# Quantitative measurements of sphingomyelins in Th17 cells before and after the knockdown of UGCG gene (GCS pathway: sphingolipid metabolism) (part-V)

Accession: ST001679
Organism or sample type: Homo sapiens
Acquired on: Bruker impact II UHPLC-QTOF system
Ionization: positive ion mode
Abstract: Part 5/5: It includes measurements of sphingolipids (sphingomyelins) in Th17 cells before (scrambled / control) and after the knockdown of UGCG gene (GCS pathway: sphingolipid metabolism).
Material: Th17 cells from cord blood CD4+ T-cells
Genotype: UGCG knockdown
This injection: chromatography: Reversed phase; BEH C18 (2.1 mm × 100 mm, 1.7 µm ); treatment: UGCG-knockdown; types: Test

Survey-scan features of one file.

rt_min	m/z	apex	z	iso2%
5.92	864.263	1.1e3	-	-
5.92	805.582	9.7e2	2	-
5.92	838.607	9.1e2	-	-
5.92	780.439	9.0e2	-	-
5.92	837.543	8.2e2	-	-
5.92	363.309	7.6e2	-	-
5.92	569.497	7.5e2	-	-
5.92	637.470	3.3e3	1	22
5.92	800.424	1.1e3	-	-
5.92	683.499	1.0e3	-	-
5.92	863.558	8.2e2	-	-
5.92	523.470	8.0e2	-	-
5.93	766.570	5.6e3	1	-
5.93	551.501	5.2e3	1	-
5.93	859.527	4.5e3	1	-
5.93	580.411	2.2e3	1	-
5.93	778.442	1.8e3	-	-
5.93	564.436	1.5e3	1	-
5.93	686.470	1.5e3	1	-
5.93	621.532	1.4e3	-	-
5.93	752.424	1.4e3	-	-
5.93	661.525	1.3e3	-	-
5.93	788.551	1.2e3	-	-
5.93	735.471	1.2e3	-	-
5.93	804.525	1.1e3	-	-
5.93	657.568	9.7e2	-	-
5.93	371.100	9.2e2	-	-
5.94	849.554	3.3e3	1	-
5.94	549.485	3.0e3	1	-
5.94	885.542	2.9e3	1	-
5.94	575.501	2.0e3	1	-
5.94	760.484	1.8e3	1	-
5.94	492.439	1.6e3	-	-
5.94	816.397	1.2e3	-	-
5.94	875.508	1.1e3	-	-
5.94	790.382	9.5e2	-	-
5.94	572.434	8.5e2	-	-
5.94	782.474	8.2e2	-	-
5.94	789.472	7.4e2	-	-
5.95	513.368	4.1e3	1	-
